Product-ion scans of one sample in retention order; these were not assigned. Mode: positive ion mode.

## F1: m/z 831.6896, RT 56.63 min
184.0122 = 1000
184.9299 = 61
668.6779 = 43
669.7092 = 261
705.5132 = 31
772.5611 = 30
787.5837 = 22
788.6393 = 26
813.7240 = 349

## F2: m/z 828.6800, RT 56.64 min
184.0123 = 1000
185.0071 = 51
629.5854 = 101
666.6908 = 107
687.6488 = 87
768.6067 = 21
769.6305 = 36
810.7075 = 38

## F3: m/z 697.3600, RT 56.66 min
305.2354 = 173
311.2714 = 44
323.2795 = 1000
339.9822 = 259
411.3804 = 34
573.5453 = 50
599.5840 = 32
641.5835 = 173
678.6238 = 57
679.7513 = 233
680.3631 = 813

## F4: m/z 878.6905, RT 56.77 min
184.0025 = 1000
184.9045 = 47
577.5714 = 43
579.5689 = 50
592.5253 = 42
605.6906 = 39
737.6604 = 131
747.7310 = 21
761.6991 = 44

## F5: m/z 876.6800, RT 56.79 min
184.0084 = 1000
526.4179 = 31
566.4838 = 23
577.5319 = 194
603.5261 = 84
691.7070 = 60
735.6397 = 111
817.5797 = 35
859.8072 = 40

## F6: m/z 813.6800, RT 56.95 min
184.0038 = 1000
184.8685 = 36
620.7045 = 23
627.6370 = 37
628.5778 = 363
630.6423 = 63
631.6602 = 195
632.6616 = 450
633.6542 = 257
634.6625 = 49
635.6504 = 23
648.6462 = 24
649.6897 = 83
650.6696 = 212
651.6630 = 142
753.6382 = 105
754.6072 = 63
795.7434 = 233

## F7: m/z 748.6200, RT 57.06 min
184.0211 = 1000
185.0058 = 54
364.2453 = 270
385.2712 = 102
390.3239 = 29
607.6034 = 140
730.5604 = 54

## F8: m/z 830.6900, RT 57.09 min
184.0029 = 1000
185.0028 = 149
185.9904 = 31
446.3109 = 23
668.6665 = 104
689.6122 = 66
771.5990 = 49
787.6185 = 77
788.6731 = 23
812.7361 = 142

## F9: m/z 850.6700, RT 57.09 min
184.0719 = 330
850.6680 = 1000

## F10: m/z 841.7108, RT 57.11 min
184.0242 = 1000
340.0179 = 22
656.5894 = 127
700.6672 = 37
717.6335 = 45
718.6260 = 24
823.7341 = 293

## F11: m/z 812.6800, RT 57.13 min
95.0850 = 26
184.0720 = 929
185.0754 = 35
207.9964 = 56
252.2666 = 199
253.2699 = 148
254.2731 = 35
264.2667 = 1000
265.2700 = 917
266.2729 = 224
282.2770 = 72
283.2808 = 74
620.6214 = 30
631.6159 = 48
632.6209 = 142
633.6282 = 29
634.6358 = 85
650.6316 = 31

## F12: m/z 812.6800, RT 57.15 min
184.0282 = 44
264.2531 = 35
265.2440 = 30
619.7106 = 44
620.6853 = 53
627.5963 = 111
630.7087 = 199
631.7036 = 749
632.6641 = 1000
633.6700 = 92
634.6850 = 101
648.6866 = 82
649.7019 = 345
650.6620 = 426
752.6366 = 25
753.6273 = 40
794.7230 = 23

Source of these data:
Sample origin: Homo sapiens
Instrument: LTQ Orbitrap Velos
Preparation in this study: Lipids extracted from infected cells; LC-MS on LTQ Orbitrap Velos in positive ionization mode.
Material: cells
Dose: MOI 5
Strain: 2B4
Time: 24 h post-infection
Method: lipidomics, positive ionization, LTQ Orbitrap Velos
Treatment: icSARS-CoV infection
Project: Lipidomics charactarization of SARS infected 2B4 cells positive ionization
